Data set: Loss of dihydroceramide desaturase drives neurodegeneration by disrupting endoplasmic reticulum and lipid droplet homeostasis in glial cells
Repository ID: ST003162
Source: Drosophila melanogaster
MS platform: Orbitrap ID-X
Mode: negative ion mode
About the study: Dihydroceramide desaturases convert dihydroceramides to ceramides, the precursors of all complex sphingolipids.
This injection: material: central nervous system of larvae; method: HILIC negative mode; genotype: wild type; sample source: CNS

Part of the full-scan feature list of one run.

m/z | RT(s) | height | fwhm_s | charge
101.024 | 918 | 1.2e4 | 216 | -
142.051 | 918 | 5.8e3 | 62 | -
125.036 | 918 | 4.1e3 | 29 | -
111.056 | 918 | 4.0e3 | 17 | -
115.040 | 918 | 3.6e3 | 10 | -
127.015 | 918 | 3.0e3 | 41 | -
142.041 | 918 | 2.9e3 | 23 | -
154.942 | 918 | 2.8e3 | 14 | -
120.057 | 918 | 2.7e3 | 23 | -
120.972 | 918 | 2.2e3 | 33 | -
194.906 | 919 | 5.9e3 | 8 | -
99.926 | 919 | 4.2e3 | 10 | -
164.072 | 919 | 3.6e3 | 15 | -
123.056 | 919 | 3.2e3 | 37 | -
144.020 | 919 | 2.7e3 | 17 | -
187.098 | 919 | 2.5e3 | 33 | -
143.071 | 919 | 2.0e3 | 64 | -
116.025 | 921 | 4.2e3 | 48 | -
117.019 | 921 | 4.2e3 | 14 | -
93.035 | 921 | 2.2e3 | 21 | -
78.959 | 923 | 4.1e3 | 17 | -
107.050 | 923 | 3.0e3 | 23 | -
150.989 | 923 | 2.8e3 | 56 | -
115.051 | 923 | 2.6e3 | 19 | -
116.934 | 923 | 2.3e3 | 10 | -
89.024 | 925 | 2.1e4 | 29 | -
113.035 | 925 | 2.0e4 | 31 | -
132.020 | 925 | 4.5e3 | 14 | -
111.056 | 925 | 3.3e3 | 15 | -
105.046 | 925 | 3.1e3 | 8 | -
98.967 | 925 | 3.0e3 | 25 | -
148.051 | 925 | 2.9e3 | 14 | -
139.051 | 925 | 2.7e3 | 35 | -
108.045 | 925 | 2.6e3 | 39 | -
122.025 | 925 | 2.5e3 | 8 | -
157.087 | 925 | 2.4e3 | 27 | -
158.082 | 925 | 2.0e3 | 39 | -
91.021 | 927 | 6.1e3 | 15 | -
129.056 | 927 | 4.0e3 | 12 | -
110.025 | 927 | 3.3e3 | 25 | -
96.009 | 927 | 3.2e3 | 8 | -
141.030 | 927 | 2.9e3 | 35 | -
154.026 | 927 | 2.4e3 | 27 | -
81.046 | 927 | 2.1e3 | 27 | -
91.030 | 929 | 2.0e4 | 10 | -
107.025 | 929 | 3.5e3 | 10 | -
103.015 | 929 | 2.8e3 | 15 | -
176.961 | 929 | 2.8e3 | 17 | -
142.041 | 929 | 2.2e3 | 10 | -
113.024 | 929 | 2.1e3 | 31 | -
113.036 | 931 | 1.9e4 | 21 | -
96.960 | 931 | 4.0e3 | 12 | -
132.057 | 931 | 2.4e3 | 15 | -
175.960 | 931 | 2.3e3 | 8 | -
94.993 | 933 | 2.5e4 | 17 | -
129.019 | 933 | 2.8e3 | 14 | -
166.957 | 933 | 2.7e3 | 29 | -
148.061 | 933 | 1.9e3 | 12 | -
130.087 | 935 | 2.1e4 | 17 | -
118.041 | 935 | 3.5e3 | 52 | -
171.103 | 935 | 3.3e3 | 23 | -
94.030 | 935 | 3.3e3 | 8 | -
116.934 | 935 | 3.2e3 | 13 | -
105.046 | 935 | 2.9e3 | 10 | -
142.041 | 935 | 2.5e3 | 12 | -
122.025 | 935 | 2.2e3 | 10 | -
99.019 | 937 | 8.8e3 | 19 | -
120.972 | 937 | 2.6e3 | 21 | -
94.001 | 937 | 1.9e3 | 29 | -
164.046 | 937 | 1.8e3 | 37 | -
88.004 | 939 | 4.0e3 | 25 | -
112.004 | 939 | 3.4e3 | 14 | -
85.029 | 939 | 3.4e3 | 25 | -
139.051 | 939 | 2.7e3 | 19 | -
94.993 | 941 | 2.6e4 | 12 | -
68.014 | 941 | 1.7e4 | 35 | -
118.051 | 941 | 6.0e3 | 83 | -
74.994 | 941 | 5.6e3 | 19 | -
102.056 | 941 | 4.7e3 | 23 | -
68.013 | 941 | 4.7e3 | 15 | -
164.072 | 941 | 4.2e3 | 12 | -
129.056 | 941 | 3.7e3 | 13 | -
283.259 | 941 | 2.9e3 | 41 | -
166.957 | 941 | 2.5e3 | 13 | -
114.936 | 943 | 6.9e3 | 68 | -
136.040 | 943 | 3.8e3 | 15 | -
98.967 | 943 | 3.2e3 | 15 | -
110.025 | 943 | 3.0e3 | 15 | -
150.989 | 943 | 2.2e3 | 8 | -
74.025 | 945 | 2.2e4 | 19 | -
93.019 | 945 | 6.2e3 | 15 | -
76.970 | 945 | 3.6e3 | 31 | -
196.867 | 945 | 2.7e3 | 73 | -
194.906 | 945 | 2.5e3 | 17 | -
90.010 | 947 | 1.7e4 | 71 | -
107.025 | 948 | 4.2e3 | 19 | -
155.046 | 948 | 2.3e3 | 27 | -
88.988 | 948 | 1.8e3 | 10 | -
106.041 | 950 | 4.8e3 | 10 | -
129.056 | 952 | 4.7e3 | 8 | -
194.869 | 952 | 3.0e3 | 33 | -
